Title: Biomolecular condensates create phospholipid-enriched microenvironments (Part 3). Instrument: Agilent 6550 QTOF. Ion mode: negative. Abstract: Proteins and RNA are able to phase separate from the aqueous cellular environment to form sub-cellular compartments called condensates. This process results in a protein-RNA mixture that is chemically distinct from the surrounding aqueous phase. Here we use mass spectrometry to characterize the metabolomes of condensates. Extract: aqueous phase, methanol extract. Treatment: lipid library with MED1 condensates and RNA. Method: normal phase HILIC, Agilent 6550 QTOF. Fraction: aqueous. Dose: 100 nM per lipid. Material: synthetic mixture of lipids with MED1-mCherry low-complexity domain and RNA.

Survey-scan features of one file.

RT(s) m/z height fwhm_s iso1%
96 333.030 1.2e4 4 -
97 328.168 2.9e4 14 -
97 403.954 2.7e4 4 -
97 424.986 2.4e4 4 -
97 941.209 1.9e4 8 -
97 135.972 1.5e4 16 -
97 181.016 1.3e4 4 -
98 335.044 3.4e4 15 -
98 378.013 2.6e4 4 -
98 691.397 2.5e4 24 -
98 383.012 1.9e4 7 -
98 248.021 1.8e4 16 -
98 325.046 1.7e4 9 -
98 333.111 1.6e4 5 -
98 197.013 1.5e4 8 -
98 433.163 1.4e4 7 -
98 311.108 1.3e4 6 -
98 377.135 1.1e4 6 -
99 366.992 3.1e4 6 -
99 213.008 3.1e4 5 -
99 342.025 2.1e4 9 -
99 418.061 1.7e4 7 -
99 252.017 1.7e4 14 -
99 173.054 1.4e4 7 -
99 126.905 1.3e4 4 -
99 336.947 3.4e4 4 -
99 454.026 2.8e4 5 -
103 261.073 2.7e4 5 -
111 257.925 3.5e4 5 -
111 252.942 3.4e4 10 -
111 319.115 2.8e4 25 -
111 239.053 2.6e4 21 -
114 121.030 3.2e4 10 -
116 132.955 2.9e4 16 -
117 342.023 2.4e4 9 -
117 253.145 2.2e4 10 -
118 261.015 3.6e4 20 -
118 358.054 3.2e4 51 -
118 197.014 3.0e4 10 -
118 249.978 2.6e4 30 -
118 333.037 2.3e4 7 -
118 201.077 2.2e4 10 -
119 182.998 3.5e4 17 -
119 252.016 3.2e4 25 -
119 203.014 3.1e4 9 -
119 96.960 2.9e4 17 -
119 235.007 2.3e4 10 -
120 184.020 3.2e4 10 -
120 329.154 3.1e4 29 -
121 342.002 3.4e4 56 -
121 307.033 2.0e4 27 -
121 239.129 1.9e4 8 -
122 328.168 2.8e4 50 -
122 68.996 2.3e4 15 -
122 257.925 1.8e4 6 -
122 144.992 1.8e4 22 -
124 162.983 1.9e4 10 -
124 340.002 1.8e4 12 -
125 329.923 3.2e4 21 -
125 252.942 2.4e4 17 -
125 346.159 2.3e4 46 -
126 325.045 2.9e4 33 -
128 279.042 2.1e4 28 -
128 319.115 1.8e4 7 -
130 321.967 1.5e4 23 -
131 809.561 2.6e4 30 -
131 807.547 1.6e4 22 -
132 289.261 1.9e4 20 -
133 301.068 2.3e4 14 -
134 389.192 1.7e4 32 -
137 178.842 2.2e4 4 -
139 314.066 2.3e4 34 -
139 170.993 2.2e4 27 -
141 140.977 3.4e4 43 -
141 96.922 2.5e4 43 -
141 195.977 2.0e4 35 -
141 305.041 1.9e4 14 -
142 278.012 3.0e4 6 -
142 89.970 1.8e4 23 -
142 193.980 1.5e4 25 -
142 404.066 1.5e4 10 -
143 376.224 3.4e4 5 -
143 153.006 2.5e4 10 -
143 693.397 2.4e4 43 -
143 214.030 2.4e4 11 -
143 242.132 2.3e4 5 -
143 261.135 1.8e4 12 -
143 214.046 1.6e4 10 -
143 411.035 1.6e4 12 -
143 810.565 1.5e4 29 -
143 72.993 1.4e4 19 -
144 244.054 2.7e4 8 -
144 87.973 2.5e4 38 -
144 390.187 2.3e4 38 -
144 433.218 1.6e4 20 -
145 138.924 1.6e4 19 -
145 347.146 1.4e4 8 -
146 176.057 2.3e4 16 -
146 72.943 1.4e4 19 -
148 204.995 1.7e4 19 -
149 82.962 2.0e4 19 -
150 232.040 1.5e4 13 -
150 388.018 1.2e4 4 -
151 253.145 1.1e4 5 -
152 315.166 3.5e4 4 -
153 116.929 9.8e3 8 -
154 535.999 2.6e4 5 -
154 470.017 2.3e4 8 -
154 70.946 2.1e4 29 -
154 472.014 1.4e4 4 -
154 317.030 8.1e3 4 -
155 119.035 1.5e4 11 -
155 212.931 1.1e4 7 -
156 387.080 3.3e4 5 -
156 132.868 1.7e4 4 -
156 389.078 1.4e4 4 -
156 238.039 1.4e4 8 -
156 234.065 1.3e4 10 -
156 233.023 1.1e4 9 -
156 132.955 9.1e3 8 -
156 267.018 8.3e3 6 -
157 512.059 2.7e4 6 -
157 329.158 2.4e4 10 -
157 357.065 1.7e4 4 -
157 514.056 1.5e4 4 -
157 235.007 1.2e4 7 -
157 330.164 1.1e4 10 -
157 204.048 1.1e4 4 -
158 595.051 1.7e4 4 -
158 307.033 1.4e4 10 -
158 483.049 1.1e4 6 -
158 184.037 1.0e4 9 -
159 365.222 2.7e4 5 -
159 798.096 2.3e4 4 -
159 800.092 1.7e4 4 -
159 369.008 1.7e4 20 -
159 203.065 1.2e4 11 -
159 194.993 1.1e4 9 -
160 182.013 1.6e4 9 -
160 325.040 1.4e4 10 -
160 485.152 1.2e4 7 -
160 259.095 1.2e4 9 -
162 207.051 3.1e4 5 -
162 375.978 2.1e4 9 -
162 214.039 1.7e4 10 -
163 340.003 3.6e4 39 -
163 105.002 2.6e4 8 -
163 469.136 2.6e4 12 -
164 191.019 2.5e4 12 -
164 427.030 2.3e4 11 -
165 202.998 3.6e4 4 -
165 285.002 3.5e4 5 -
165 130.993 2.2e4 10 -
165 665.354 2.0e4 9 -
166 235.004 3.2e4 40 -
166 170.992 2.2e4 10 -
167 213.013 2.6e4 13 -
168 919.227 3.5e4 6 -
168 607.150 2.5e4 4 -
169 151.062 2.7e4 13 -
169 333.035 2.5e4 42 -
171 44.997 2.7e4 14 -
172 132.954 2.7e4 12 -
179 480.056 3.4e4 15 -
179 217.029 2.3e4 12 -
180 111.989 2.4e4 6 -
181 213.009 3.0e4 16 -
181 252.015 2.6e4 31 -
181 253.001 2.1e4 14 -
182 316.042 2.7e4 43 -
182 158.940 2.4e4 18 -
183 346.999 3.1e4 8 -
184 249.978 2.8e4 115 -
184 292.946 2.3e4 7 -
186 389.014 3.2e4 50 -
186 190.033 2.9e4 8 -
189 227.202 3.2e4 44 -
189 72.993 3.0e4 49 -
189 223.134 2.4e4 11 -
190 393.011 3.6e4 145 -
190 130.993 2.8e4 44 -
192 607.143 2.6e4 21 -
195 118.993 3.2e4 160 -
196 170.082 3.1e4 23 -
199 168.988 3.0e4 23 -
199 100.004 2.8e4 45 -
205 215.060 3.5e4 11 -
208 335.042 3.5e4 38 -
228 130.993 2.5e4 7 -
237 445.074 2.4e4 8 -
245 405.025 3.5e4 16 -
245 919.227 2.6e4 14 -
254 417.069 2.9e4 43 -
254 379.252 2.8e4 22 -
257 187.072 3.3e4 158 -
270 158.106 2.5e4 9 -
300 249.977 2.4e4 10 -
307 188.983 3.6e4 343 -
308 249.977 2.4e4 8 -
312 351.220 2.5e4 32 -
